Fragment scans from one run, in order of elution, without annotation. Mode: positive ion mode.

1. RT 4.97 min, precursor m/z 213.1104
213.1093 = 1.000, 185.0950 = 0.014, 185.0593 = 0.013, 195.1012 = 0.011, 153.0896 = 0.009, 181.0847 = 0.007, 149.1325 = 0.007, 157.1010 = 0.007, 153.0544 = 0.006, 167.1059 = 0.006, 111.0802 = 0.006, 171.0799 = 0.006, 139.0752 = 0.005, 195.1365 = 0.005

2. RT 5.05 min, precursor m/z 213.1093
213.1094 = 1.000, 153.0893 = 0.012, 185.0956 = 0.010, 185.0596 = 0.008, 186.0907 = 0.006, 195.1009 = 0.005

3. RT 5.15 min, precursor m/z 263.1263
263.1252 = 1.000, 245.1530 = 0.233, 217.1582 = 0.133, 221.1530 = 0.045, 203.1428 = 0.026, 147.0801 = 0.024, 161.1321 = 0.020, 205.1220 = 0.019, 245.1198 = 0.017, 245.0798 = 0.015, 193.0851 = 0.014, 203.1063 = 0.013, 203.0701 = 0.012, 217.0861 = 0.011

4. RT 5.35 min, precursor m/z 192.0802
192.0804 = 1.000, 169.0643 = 0.242, 160.0753 = 0.030, 146.1033 = 0.008, 167.0836 = 0.007

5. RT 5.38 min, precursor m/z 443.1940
277.0952 = 1.000, 259.0830 = 0.328, 255.1176 = 0.310, 237.1082 = 0.246, 197.0767 = 0.212, 187.0923 = 0.209, 123.0410 = 0.200, 273.0751 = 0.182, 311.1444 = 0.148, 181.0833 = 0.142, 215.1248 = 0.135, 167.0677 = 0.132, 430.8100 = 0.127, 227.0876 = 0.124

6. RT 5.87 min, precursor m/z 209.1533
209.1509 = 1.000, 191.1428 = 0.632, 149.1323 = 0.577, 153.0909 = 0.571, 135.0802 = 0.464, 151.1116 = 0.287, 93.0708 = 0.182, 149.0961 = 0.171, 191.1067 = 0.171, 107.0852 = 0.165, 173.1322 = 0.134, 109.1009 = 0.133, 163.1479 = 0.130, 163.1117 = 0.109

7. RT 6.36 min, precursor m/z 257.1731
257.1724 = 1.000, 239.1064 = 0.024, 229.1205 = 0.020, 229.0858 = 0.018, 215.1065 = 0.015, 239.0707 = 0.014, 211.1119 = 0.013, 239.1419 = 0.011, 201.0906 = 0.009, 215.0699 = 0.009, 211.0751 = 0.009, 225.0556 = 0.008, 197.0968 = 0.008, 215.1442 = 0.007

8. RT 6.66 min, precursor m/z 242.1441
242.1427 = 1.000, 186.0803 = 0.871, 214.0840 = 0.037

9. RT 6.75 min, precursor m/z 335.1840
335.1820 = 1.000, 289.1791 = 0.589, 243.1737 = 0.204, 271.1691 = 0.059, 317.1725 = 0.052, 205.1195 = 0.038, 225.1633 = 0.031, 277.1410 = 0.024, 275.1261 = 0.017, 275.1626 = 0.016, 317.2099 = 0.015, 137.0452 = 0.015, 317.0807 = 0.013

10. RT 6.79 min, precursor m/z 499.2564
305.1265 = 1.000, 287.1160 = 0.240, 499.2536 = 0.122, 323.1372 = 0.061, 328.1428 = 0.053, 269.1044 = 0.042, 310.1314 = 0.021

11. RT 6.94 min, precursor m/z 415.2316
189.1117 = 1.000, 125.0957 = 0.997, 415.2269 = 0.589, 97.1007 = 0.417, 171.1012 = 0.271, 227.1271 = 0.256, 143.1064 = 0.114, 107.0851 = 0.109, 229.1406 = 0.098, 153.0905 = 0.092, 83.0851 = 0.076, 135.0803 = 0.056, 397.2206 = 0.046, 245.1384 = 0.035

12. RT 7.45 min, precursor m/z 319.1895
319.1873 = 1.000, 273.1843 = 0.173, 255.1739 = 0.127, 291.1949 = 0.066, 301.1789 = 0.055, 245.1893 = 0.049, 221.1644 = 0.046, 227.1792 = 0.036, 211.1475 = 0.029, 283.1688 = 0.020, 243.1730 = 0.020, 237.1634 = 0.019, 149.0958 = 0.017, 233.1165 = 0.016

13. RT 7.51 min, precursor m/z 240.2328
240.2316 = 1.000, 208.0742 = 0.010, 183.1727 = 0.010, 212.0804 = 0.009, 91.0532 = 0.009, 212.1146 = 0.009, 225.0913 = 0.009, 59.9057 = 0.008, 95.0851 = 0.006, 222.0912 = 0.006, 121.1283 = 0.005, 222.1536 = 0.005, 222.1839 = 0.005, 209.0950 = 0.005

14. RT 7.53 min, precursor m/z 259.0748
259.0738 = 1.000, 241.1214 = 0.027, 153.0178 = 0.012, 231.1368 = 0.011, 213.1274 = 0.011, 241.1567 = 0.011, 241.0855 = 0.009, 199.0755 = 0.008, 199.1118 = 0.008, 173.1316 = 0.008, 217.1217 = 0.007, 231.0969 = 0.007, 241.1942 = 0.007, 185.0943 = 0.007

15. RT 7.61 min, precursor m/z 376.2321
213.1093 = 1.000, 155.0676 = 0.782, 172.0702 = 0.385, 113.0593 = 0.333, 139.0727 = 0.286, 197.1142 = 0.163, 97.0255 = 0.161, 297.0898 = 0.142, 271.1519 = 0.101, 358.2001 = 0.044, 141.0889 = 0.041, 288.1546 = 0.038, 177.0553 = 0.037, 313.0858 = 0.034

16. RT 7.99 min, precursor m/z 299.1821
299.1816 = 1.000, 253.1943 = 0.032, 109.1010 = 0.032, 281.1155 = 0.030, 281.1535 = 0.029, 253.1585 = 0.027, 95.0853 = 0.025, 239.1422 = 0.023, 189.1622 = 0.022, 271.0959 = 0.020, 243.1964 = 0.019, 253.1227 = 0.019, 271.1332 = 0.018, 85.0647 = 0.018

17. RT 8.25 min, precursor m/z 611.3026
611.2980 = 1.000, 423.1958 = 0.530, 437.2131 = 0.239, 211.0934 = 0.215, 197.0776 = 0.117, 123.0414 = 0.098, 209.0779 = 0.083, 237.1087 = 0.071, 249.1098 = 0.068, 227.1277 = 0.067, 195.0990 = 0.065, 251.1264 = 0.055, 181.0833 = 0.054, 193.0839 = 0.054

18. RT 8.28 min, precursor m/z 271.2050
271.2079 = 1.000, 185.1319 = 0.268, 197.1318 = 0.209, 199.1475 = 0.209, 253.1945 = 0.186, 109.1008 = 0.137, 253.1586 = 0.125, 215.1427 = 0.104, 253.1225 = 0.103, 211.1470 = 0.097, 213.1632 = 0.097, 225.1630 = 0.096, 173.1323 = 0.096, 95.0848 = 0.083

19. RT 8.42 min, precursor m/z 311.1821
311.1834 = 1.000, 293.2109 = 0.033, 95.0851 = 0.031, 261.2210 = 0.030, 155.1427 = 0.029, 275.2002 = 0.029, 279.2310 = 0.028, 293.1172 = 0.024, 81.0695 = 0.021, 121.1005 = 0.019, 109.1008 = 0.018, 125.0959 = 0.017, 279.1004 = 0.017, 149.0965 = 0.016

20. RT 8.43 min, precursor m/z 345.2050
203.1064 = 1.000, 345.2026 = 0.657, 285.1845 = 0.207, 151.0322 = 0.130, 227.1428 = 0.107, 252.0588 = 0.073, 267.1744 = 0.035, 327.1936 = 0.034, 215.1066 = 0.031, 171.0802 = 0.029

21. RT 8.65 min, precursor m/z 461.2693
377.1744 = 1.000, 461.2659 = 0.788, 376.1665 = 0.185

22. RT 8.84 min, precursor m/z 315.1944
315.1924 = 1.000, 297.1833 = 0.118, 269.1889 = 0.116, 255.1733 = 0.046, 187.1103 = 0.038, 147.0795 = 0.033, 255.1358 = 0.030, 297.1487 = 0.030, 251.1783 = 0.029, 227.1423 = 0.029, 199.1474 = 0.028, 199.1106 = 0.023, 209.1319 = 0.023, 81.0696 = 0.023

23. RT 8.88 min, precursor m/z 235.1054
235.1056 = 1.000, 151.0387 = 0.491, 111.0533 = 0.190, 152.0419 = 0.027

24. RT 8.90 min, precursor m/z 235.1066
235.1057 = 1.000, 151.0387 = 0.458, 111.0533 = 0.179, 152.0421 = 0.014

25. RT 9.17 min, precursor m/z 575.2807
575.2875 = 1.000, 229.1412 = 0.135, 195.0994 = 0.130, 515.3027 = 0.125, 209.0793 = 0.106, 174.1836 = 0.105, 177.0890 = 0.103, 393.2228 = 0.100, 136.0375 = 0.088, 223.0940 = 0.085, 261.1453 = 0.075, 147.0808 = 0.074, 323.1832 = 0.072, 416.8855 = 0.069

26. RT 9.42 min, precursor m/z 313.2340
313.2344 = 1.000, 296.3308 = 0.007

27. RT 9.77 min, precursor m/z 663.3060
343.1478 = 1.000, 625.4679 = 0.079, 307.1521 = 0.073, 321.1676 = 0.069, 70.8923 = 0.062, 229.1408 = 0.059, 116.0511 = 0.056, 489.5868 = 0.056, 189.8164 = 0.055, 292.9687 = 0.054, 164.1563 = 0.054, 103.8779 = 0.053, 626.0990 = 0.053, 207.1034 = 0.052

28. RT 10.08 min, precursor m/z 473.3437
473.3440 = 1.000, 289.1027 = 0.007

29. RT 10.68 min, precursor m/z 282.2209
282.2210 = 1.000, 135.1164 = 0.011, 97.1008 = 0.010, 83.0851 = 0.010, 247.2412 = 0.010, 95.0851 = 0.009, 265.2521 = 0.008, 81.0695 = 0.007, 109.1008 = 0.007

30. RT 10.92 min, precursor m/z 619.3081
619.3087 = 1.000, 311.1636 = 0.056, 127.0751 = 0.055, 499.3562 = 0.045, 109.1013 = 0.043, 221.1176 = 0.029, 278.9178 = 0.028, 588.9510 = 0.027, 441.7315 = 0.026, 69.0451 = 0.025, 107.0987 = 0.025, 181.9252 = 0.024, 57.9206 = 0.023, 137.0956 = 0.023

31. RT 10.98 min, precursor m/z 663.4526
663.4592 = 1.000, 117.0524 = 0.122, 538.9792 = 0.111, 348.1425 = 0.085, 399.1850 = 0.084, 109.1031 = 0.082, 172.0722 = 0.078, 208.0221 = 0.076, 568.9557 = 0.076, 338.6531 = 0.075, 80.9771 = 0.071, 353.2375 = 0.070, 67.9303 = 0.069

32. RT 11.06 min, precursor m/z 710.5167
497.2709 = 1.000, 553.3333 = 0.884, 496.2678 = 0.808, 552.3306 = 0.543, 609.3953 = 0.286, 495.2616 = 0.163, 608.3837 = 0.095, 440.2028 = 0.091, 441.2057 = 0.076, 551.3250 = 0.050, 95.0850 = 0.048, 200.1403 = 0.032, 653.2509 = 0.030, 278.1434 = 0.029

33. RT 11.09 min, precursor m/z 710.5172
553.3323 = 1.000, 497.2709 = 0.795, 496.2690 = 0.708, 552.3287 = 0.463, 609.3950 = 0.368, 495.2642 = 0.257, 608.3895 = 0.194, 199.1315 = 0.115, 551.3266 = 0.113, 362.9527 = 0.088, 243.1542 = 0.070, 559.1227 = 0.068, 580.7381 = 0.067, 305.0894 = 0.066

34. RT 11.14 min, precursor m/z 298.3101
298.3102 = 1.000, 298.3456 = 0.142, 298.0775 = 0.101, 298.2473 = 0.046

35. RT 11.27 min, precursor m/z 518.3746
518.3717 = 1.000, 361.1914 = 0.285, 417.2535 = 0.218, 473.3141 = 0.081, 90.8951 = 0.032, 149.1908 = 0.028, 278.3260 = 0.028, 300.3352 = 0.027, 199.1533 = 0.026, 198.0136 = 0.025, 512.4314 = 0.025, 63.0674 = 0.025, 68.9568 = 0.025, 170.9794 = 0.025

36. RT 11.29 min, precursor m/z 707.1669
707.1670 = 1.000, 406.1461 = 0.052, 142.9689 = 0.051, 173.1130 = 0.049, 501.9205 = 0.049, 606.2816 = 0.048, 156.8992 = 0.048, 70.0166 = 0.048, 565.1779 = 0.047, 71.8775 = 0.047, 69.9317 = 0.046, 336.7478 = 0.045, 76.9555 = 0.044, 425.8714 = 0.044

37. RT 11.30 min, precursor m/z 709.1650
709.1663 = 1.000, 552.3299 = 0.148, 496.2674 = 0.136, 495.2664 = 0.084, 608.3931 = 0.055, 551.3244 = 0.035, 613.0741 = 0.035, 163.9978 = 0.032, 157.9338 = 0.030, 218.7465 = 0.030, 657.2935 = 0.029, 152.0219 = 0.029, 110.0678 = 0.029, 149.9937 = 0.029

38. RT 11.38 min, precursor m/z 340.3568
340.3569 = 1.000, 256.2629 = 0.595

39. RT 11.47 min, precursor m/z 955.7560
657.5048 = 1.000, 955.7634 = 0.609, 321.2384 = 0.490, 337.2720 = 0.171, 653.1058 = 0.060, 568.0914 = 0.046, 783.4777 = 0.042, 88.0060 = 0.042, 123.1169 = 0.042, 695.7496 = 0.042, 716.9761 = 0.041, 387.2959 = 0.039, 82.1177 = 0.039, 146.8493 = 0.039

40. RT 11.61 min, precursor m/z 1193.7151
1193.7109 = 1.000, 313.2349 = 0.176, 681.3710 = 0.139, 535.3187 = 0.136, 735.4147 = 0.134, 481.2739 = 0.105, 1103.1038 = 0.094, 904.6310 = 0.093, 261.1453 = 0.060, 201.1112 = 0.060, 385.7474 = 0.059, 101.9419 = 0.058, 174.7923 = 0.058, 401.2156 = 0.058

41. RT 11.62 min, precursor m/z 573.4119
573.4077 = 1.000, 515.4449 = 0.114, 136.8942 = 0.023, 387.4407 = 0.017, 53.0718 = 0.016, 142.9388 = 0.016, 559.8255 = 0.015, 179.9483 = 0.015, 487.2522 = 0.014, 442.2326 = 0.014, 160.0319 = 0.014, 101.9957 = 0.014, 116.0186 = 0.014, 50.9251 = 0.013

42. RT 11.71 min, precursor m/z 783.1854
783.1839 = 1.000, 527.3227 = 0.027, 403.7795 = 0.016, 509.7212 = 0.016, 619.6193 = 0.015, 152.9936 = 0.015, 73.0170 = 0.014, 540.1662 = 0.014, 110.0976 = 0.014, 96.8861 = 0.014, 55.0494 = 0.013, 223.0060 = 0.013, 79.0907 = 0.013, 58.9124 = 0.012

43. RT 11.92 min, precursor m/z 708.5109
551.3267 = 1.000, 495.2643 = 0.954, 607.3892 = 0.367, 439.2017 = 0.092, 663.4495 = 0.057, 599.7902 = 0.053, 229.1438 = 0.052, 132.1366 = 0.052, 55.9381 = 0.048, 291.0770 = 0.047, 371.8417 = 0.047, 112.8492 = 0.045, 340.2084 = 0.045, 83.0992 = 0.043

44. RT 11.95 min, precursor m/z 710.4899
591.3584 = 1.000, 647.4188 = 0.813, 535.2956 = 0.808, 276.2674 = 0.583, 497.2406 = 0.398, 553.3045 = 0.336, 479.2324 = 0.260, 495.2594 = 0.126, 710.4949 = 0.109, 259.2420 = 0.070, 609.3688 = 0.063, 326.9533 = 0.063, 257.7155 = 0.057, 119.8841 = 0.057

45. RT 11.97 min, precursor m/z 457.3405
233.0909 = 1.000, 120.9658 = 0.746, 345.2157 = 0.669, 251.1017 = 0.141, 363.2263 = 0.067, 171.0138 = 0.052, 138.9761 = 0.026, 274.1173 = 0.026

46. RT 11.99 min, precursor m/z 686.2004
361.0255 = 1.000, 359.0275 = 0.837, 360.0273 = 0.498, 239.0945 = 0.449, 91.0570 = 0.416, 167.0549 = 0.370, 355.0692 = 0.303, 357.0662 = 0.289, 225.0425 = 0.249, 299.0612 = 0.220, 301.0590 = 0.173, 241.0910 = 0.160, 356.0700 = 0.142, 431.0844 = 0.135

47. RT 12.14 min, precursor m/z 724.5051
567.3221 = 1.000, 511.2593 = 0.861, 623.3851 = 0.432, 495.2647 = 0.272, 551.3262 = 0.199, 439.2039 = 0.122, 455.1935 = 0.066, 549.3077 = 0.064, 529.2638 = 0.060, 585.3281 = 0.057, 679.4392 = 0.049, 607.3804 = 0.043, 493.2468 = 0.039, 284.9336 = 0.037

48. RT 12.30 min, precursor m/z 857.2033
857.2025 = 1.000, 353.0231 = 0.036, 423.2800 = 0.026, 494.4563 = 0.024, 315.2594 = 0.024, 138.8443 = 0.024, 57.8974 = 0.022, 546.8839 = 0.022, 124.0522 = 0.021, 109.0197 = 0.021, 81.9212 = 0.020, 57.9378 = 0.020, 60.0368 = 0.019

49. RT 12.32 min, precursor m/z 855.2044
855.2015 = 1.000, 227.2002 = 0.108, 203.1738 = 0.096, 86.0138 = 0.077, 171.9519 = 0.068, 479.3604 = 0.068, 380.9293 = 0.065, 374.7687 = 0.064, 766.8430 = 0.064, 260.8128 = 0.064, 510.6538 = 0.064, 564.6826 = 0.063, 718.2445 = 0.063, 165.8036 = 0.063

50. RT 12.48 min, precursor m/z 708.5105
551.3264 = 1.000, 495.2648 = 0.794, 607.3892 = 0.348, 439.2048 = 0.073, 362.0286 = 0.048, 227.1991 = 0.046, 652.0492 = 0.045, 452.5217 = 0.044, 289.2746 = 0.044, 589.6277 = 0.041, 641.8649 = 0.041, 708.5044 = 0.041, 60.8963 = 0.041, 295.7392 = 0.040

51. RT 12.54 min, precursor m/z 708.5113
551.3271 = 1.000, 495.2643 = 0.898, 607.3892 = 0.300, 439.2034 = 0.083, 68.9469 = 0.049, 289.7112 = 0.045, 149.9888 = 0.044, 64.9618 = 0.044, 262.1419 = 0.043, 185.0301 = 0.043, 139.8882 = 0.042, 69.8840 = 0.042, 124.1419 = 0.041, 74.9401 = 0.040

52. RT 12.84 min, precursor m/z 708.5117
495.2651 = 1.000, 551.3264 = 0.877, 607.3890 = 0.348, 439.2000 = 0.086, 149.9921 = 0.049, 209.8792 = 0.047, 205.1910 = 0.045, 351.1843 = 0.044, 190.1999 = 0.043, 456.0754 = 0.042, 53.0563 = 0.041, 147.8582 = 0.041, 193.8833 = 0.041, 167.9829 = 0.040

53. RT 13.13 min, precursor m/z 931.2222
931.2211 = 1.000, 573.9810 = 0.031, 101.0369 = 0.030, 223.7793 = 0.029, 791.3503 = 0.028, 293.2996 = 0.028, 873.6037 = 0.028, 453.5463 = 0.028, 782.9511 = 0.028, 123.0233 = 0.027, 492.7714 = 0.027, 363.6547 = 0.026

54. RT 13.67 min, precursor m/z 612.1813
357.0669 = 1.000, 355.0688 = 0.587, 239.0943 = 0.538, 91.0569 = 0.414, 299.0607 = 0.359, 356.0696 = 0.353, 301.0588 = 0.350, 167.0550 = 0.298, 241.0914 = 0.252, 285.0084 = 0.208, 420.9919 = 0.177, 300.0618 = 0.170, 375.0775 = 0.168, 240.0952 = 0.160

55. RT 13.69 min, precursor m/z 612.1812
357.0670 = 1.000, 355.0691 = 0.583, 239.0945 = 0.543, 91.0569 = 0.401, 299.0611 = 0.380, 301.0587 = 0.333, 356.0700 = 0.320, 167.0551 = 0.297, 241.0914 = 0.239, 375.0770 = 0.223, 285.0093 = 0.205, 240.0951 = 0.173, 300.0613 = 0.167, 420.9926 = 0.156

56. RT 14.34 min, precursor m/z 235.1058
235.1062 = 1.000, 151.0388 = 0.495, 111.0533 = 0.163, 211.9289 = 0.024, 217.1222 = 0.020, 217.1590 = 0.017, 131.9741 = 0.017, 113.9637 = 0.013, 193.1219 = 0.012, 220.1873 = 0.010

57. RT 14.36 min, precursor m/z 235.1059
235.1061 = 1.000, 151.0387 = 0.504, 111.0533 = 0.172, 226.8928 = 0.022, 131.9735 = 0.018, 211.9262 = 0.018, 217.1572 = 0.017, 175.1109 = 0.013, 113.9630 = 0.012, 217.0842 = 0.012, 224.8987 = 0.012, 189.1265 = 0.010

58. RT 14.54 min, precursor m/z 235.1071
235.1059 = 1.000, 151.0386 = 0.483, 111.0532 = 0.162, 217.1591 = 0.017, 217.1231 = 0.014, 131.9745 = 0.014, 211.9286 = 0.014, 217.0869 = 0.011, 175.0760 = 0.010

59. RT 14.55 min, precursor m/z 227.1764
227.1749 = 1.000, 100.1116 = 0.654, 209.1644 = 0.376, 216.8907 = 0.032, 199.0191 = 0.024, 221.9047 = 0.020, 117.1387 = 0.020, 83.0858 = 0.015, 206.9075 = 0.013

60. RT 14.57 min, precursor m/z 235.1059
235.1063 = 1.000, 151.0388 = 0.472, 111.0534 = 0.154, 217.1230 = 0.016, 217.0872 = 0.014, 189.1279 = 0.014, 131.9744 = 0.013, 217.1583 = 0.013, 211.9284 = 0.013, 179.1064 = 0.010, 224.8990 = 0.009

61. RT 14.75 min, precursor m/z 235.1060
235.1060 = 1.000, 151.0386 = 0.496, 111.0532 = 0.162, 217.1229 = 0.013, 175.1121 = 0.013, 217.1585 = 0.011, 193.1229 = 0.010, 211.9268 = 0.010

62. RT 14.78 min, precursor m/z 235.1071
235.1059 = 1.000, 151.0385 = 0.487, 111.0532 = 0.178, 217.1566 = 0.021, 217.1225 = 0.019, 217.0847 = 0.013, 147.1169 = 0.012, 131.9736 = 0.012, 193.1219 = 0.011, 189.1640 = 0.011, 175.1487 = 0.011, 175.1118 = 0.011, 189.1272 = 0.010

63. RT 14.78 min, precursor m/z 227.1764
227.1749 = 1.000, 100.1116 = 0.606, 209.1644 = 0.427, 216.8906 = 0.034, 117.1381 = 0.018, 83.0856 = 0.015, 199.0756 = 0.012

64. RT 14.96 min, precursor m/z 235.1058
235.1060 = 1.000, 151.0386 = 0.484, 111.0532 = 0.168, 217.1589 = 0.023, 189.1261 = 0.012, 217.1213 = 0.010

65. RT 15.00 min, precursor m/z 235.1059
235.1059 = 1.000, 151.0386 = 0.478, 111.0532 = 0.170, 217.1584 = 0.018, 175.1113 = 0.015, 217.1212 = 0.013, 211.9269 = 0.011, 147.1165 = 0.010

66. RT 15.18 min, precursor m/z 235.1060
235.1058 = 1.000, 151.0385 = 0.441, 111.0531 = 0.169, 217.1582 = 0.025, 175.1109 = 0.020, 193.1219 = 0.019, 217.1213 = 0.018, 160.0404 = 0.013, 175.1480 = 0.012, 110.0993 = 0.012, 133.0007 = 0.012, 226.7401 = 0.012, 179.1057 = 0.012, 152.0239 = 0.012

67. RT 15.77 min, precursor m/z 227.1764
227.1748 = 1.000, 100.1116 = 0.574, 209.1643 = 0.397, 117.1384 = 0.018, 83.0855 = 0.012

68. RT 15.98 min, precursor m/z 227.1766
227.1750 = 1.000, 100.1117 = 0.622, 209.1644 = 0.412, 117.1379 = 0.015, 199.0739 = 0.014

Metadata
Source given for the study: environmental samples
Mass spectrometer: LTQ Orbitrap Elite
Preparation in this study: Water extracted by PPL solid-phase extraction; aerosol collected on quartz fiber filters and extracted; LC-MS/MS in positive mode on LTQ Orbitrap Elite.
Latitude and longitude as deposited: 32.63 N, 117.14 W
Material: aerosol
Method: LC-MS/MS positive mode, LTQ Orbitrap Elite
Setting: coastal air
Dataset: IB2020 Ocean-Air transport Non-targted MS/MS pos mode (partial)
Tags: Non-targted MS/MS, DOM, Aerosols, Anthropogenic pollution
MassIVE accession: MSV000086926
